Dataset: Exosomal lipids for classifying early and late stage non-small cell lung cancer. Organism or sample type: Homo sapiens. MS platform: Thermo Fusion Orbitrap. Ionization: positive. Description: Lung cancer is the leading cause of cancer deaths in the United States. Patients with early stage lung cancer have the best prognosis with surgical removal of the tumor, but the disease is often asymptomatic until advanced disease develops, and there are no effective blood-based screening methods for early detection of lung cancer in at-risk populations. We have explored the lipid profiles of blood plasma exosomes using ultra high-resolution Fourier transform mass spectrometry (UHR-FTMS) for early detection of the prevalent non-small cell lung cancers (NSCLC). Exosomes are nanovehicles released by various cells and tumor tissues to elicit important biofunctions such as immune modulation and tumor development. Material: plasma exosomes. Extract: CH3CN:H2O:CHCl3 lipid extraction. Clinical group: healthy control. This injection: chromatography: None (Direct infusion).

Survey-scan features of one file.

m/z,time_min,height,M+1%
332.280,4.70,4.8e5,20
298.310,4.70,4.6e5,17
907.773,4.70,4.6e5,-
529.399,4.70,3.9e5,-
881.757,4.70,3.7e5,-
530.465,4.70,3.2e5,-
784.585,4.70,3.2e5,-
548.504,4.70,3.0e5,-
270.315,4.70,2.8e5,-
578.514,4.70,2.7e5,46
583.470,4.70,2.6e5,-
878.808,4.70,2.5e5,37
408.308,4.70,2.4e5,21
880.745,4.70,2.4e5,25
337.235,4.70,2.2e5,20
565.567,4.70,2.2e5,-
960.895,4.70,2.0e5,-
634.453,4.70,2.0e5,37
849.774,4.70,1.8e5,-
903.741,4.70,1.8e5,-
473.399,4.70,1.8e5,-
722.505,4.70,1.6e5,-
546.400,4.70,1.6e5,-
221.117,4.70,1.5e5,-
755.620,4.70,1.4e5,-
569.454,4.70,1.4e5,-
330.300,4.70,1.4e5,-
758.222,4.70,1.3e5,-
877.726,4.70,1.3e5,-
931.852,4.70,1.3e5,-
336.326,4.70,1.2e5,-
665.461,4.70,1.2e5,-
236.113,4.70,1.2e5,-
959.883,4.70,1.1e5,-
606.546,4.70,1.0e5,-
738.647,4.70,1.0e5,-
419.316,4.70,9.9e4,-
340.357,4.70,9.7e4,-
299.162,4.70,9.5e4,-
370.355,4.70,9.1e4,-
652.500,4.70,9.1e4,-
388.342,4.70,8.7e4,-
855.741,4.70,8.5e4,57
677.685,4.70,8.4e4,-
458.348,4.70,8.2e4,-
352.160,4.70,6.8e4,-
259.282,4.70,6.7e4,-
870.755,4.70,6.6e4,57
580.494,4.70,6.4e4,-
591.430,4.70,6.3e4,-
903.833,4.70,6.1e4,-
430.244,4.70,6.0e4,-
551.632,4.70,5.9e4,-
776.599,4.70,5.8e4,-
806.508,4.70,5.8e4,-
415.212,4.70,5.7e4,-
643.622,4.70,5.5e4,-
854.729,4.70,5.2e4,-
441.298,4.70,4.8e4,-
413.266,4.70,4.7e4,-
459.416,4.70,4.7e4,-
272.186,4.70,4.5e4,-
287.222,4.70,4.4e4,-
440.410,4.70,4.3e4,-
311.222,4.70,4.2e4,-
358.331,4.70,4.0e4,-
1057.916,4.70,3.9e4,-
963.835,4.70,3.8e4,-
238.144,4.70,3.6e4,-
787.669,4.70,3.2e4,-
924.802,4.79,7.1e4,-
905.827,4.79,4.5e4,-
437.186,4.88,8.2e4,-
460.924,4.88,4.9e4,-
596.899,4.88,4.7e4,-
329.243,4.88,4.5e4,-
777.123,4.88,4.4e4,-
696.847,4.88,4.3e4,-
185.117,4.88,3.6e4,-
572.845,4.97,6.4e4,-
369.199,4.97,5.5e4,-
528.912,4.97,5.0e4,-
669.180,4.97,4.3e4,-
505.174,4.97,3.8e4,-
505.425,5.06,6.3e4,-
529.462,5.15,8.8e5,-
684.203,5.15,1.8e5,-
428.249,5.15,1.4e5,-
811.604,5.15,1.2e5,-
584.473,5.15,9.8e4,-
703.575,5.15,8.7e4,-
410.472,5.15,6.3e4,-
759.221,5.15,6.1e4,-
570.458,5.15,6.0e4,-
215.125,5.15,5.8e4,-
538.431,5.15,5.7e4,-
531.468,5.15,5.4e4,-
474.402,5.15,5.3e4,-
296.295,5.15,4.0e4,-
965.851,5.33,5.4e4,-
436.870,5.33,4.7e4,-
851.710,5.33,4.5e4,-
696.577,5.33,4.0e4,-
173.450,5.42,1.2e5,-
561.331,5.42,6.3e4,-
268.191,5.42,4.8e4,-
312.290,5.42,3.8e4,-
448.350,5.42,3.4e4,-
686.439,5.51,2.1e5,-
896.770,5.51,1.2e5,-
446.120,5.51,1.2e5,-
802.556,5.51,6.6e4,-
188.128,5.51,4.4e4,-
180.138,5.51,3.9e4,-
462.147,5.60,7.4e5,29
371.101,5.60,6.1e5,-
445.120,5.60,3.4e5,12
536.165,5.60,3.2e5,-
256.300,5.60,1.2e5,-
550.218,5.60,1.1e5,-
538.162,5.60,8.4e4,-
723.508,5.60,6.5e4,-
356.069,5.60,5.2e4,-
386.326,5.60,4.4e4,-
452.278,5.60,3.6e4,-
609.477,5.69,3.7e4,-
355.368,5.78,1.5e5,-
890.817,5.78,4.0e4,-
605.357,5.87,6.4e4,-
672.577,5.96,1.4e5,-
1213.611,5.96,9.1e4,-
372.105,5.96,6.5e4,-
305.172,5.96,4.6e4,-
239.149,6.05,4.1e5,-
904.833,6.05,3.8e5,-
680.634,6.05,1.9e5,-
902.808,6.05,1.9e5,-
608.385,6.05,1.8e5,-
283.175,6.05,1.6e5,-
648.380,6.05,1.5e5,25
876.792,6.05,1.5e5,-
785.589,6.05,1.5e5,-
932.864,6.05,1.4e5,-
550.629,6.05,1.3e5,-
537.165,6.05,1.1e5,-
520.421,6.05,1.1e5,-
476.395,6.05,8.7e4,-
278.211,6.05,7.8e4,-
386.238,6.05,7.4e4,-
934.879,6.05,7.4e4,-
673.590,6.05,6.7e4,-
301.205,6.05,6.4e4,-
310.310,6.05,6.4e4,-
935.804,6.05,6.3e4,-
1213.557,6.05,5.6e4,-
809.589,6.05,5.4e4,-
1196.824,6.05,4.6e4,-
496.304,6.05,4.5e4,-
235.169,6.14,1.8e6,14
786.601,6.14,5.6e5,-
564.359,6.14,4.6e5,-
676.681,6.14,3.3e5,-
193.143,6.14,2.9e5,-
256.175,6.14,2.9e5,-
300.326,6.14,2.5e5,-
433.284,6.14,2.3e5,-
261.185,6.14,2.3e5,-
371.228,6.14,2.0e5,-
960.895,6.14,2.0e5,71
783.573,6.14,2.0e5,-
472.275,6.14,1.7e5,-
217.084,6.14,1.4e5,-
878.817,6.14,1.3e5,-
252.159,6.14,1.3e5,-
272.258,6.14,1.2e5,-
806.570,6.14,1.2e5,54
244.191,6.14,1.1e5,-
902.829,6.14,1.1e5,-
530.403,6.14,1.1e5,-
294.206,6.14,1.0e5,-
518.317,6.14,8.8e4,-
847.758,6.14,8.7e4,-
229.272,6.14,8.7e4,-
562.343,6.14,8.7e4,-
200.237,6.14,8.6e4,-
366.373,6.14,8.3e4,-
788.608,6.14,7.4e4,56
228.196,6.14,7.0e4,-
391.230,6.14,6.9e4,-
910.792,6.14,6.7e4,-
476.199,6.14,6.7e4,-
906.840,6.14,6.7e4,-
384.223,6.14,6.6e4,-
582.458,6.14,6.4e4,-
606.370,6.14,6.3e4,-
986.911,6.14,6.3e4,-
469.329,6.14,6.2e4,-
258.170,6.14,6.2e4,-
371.316,6.14,6.0e4,-
540.330,6.14,5.8e4,-
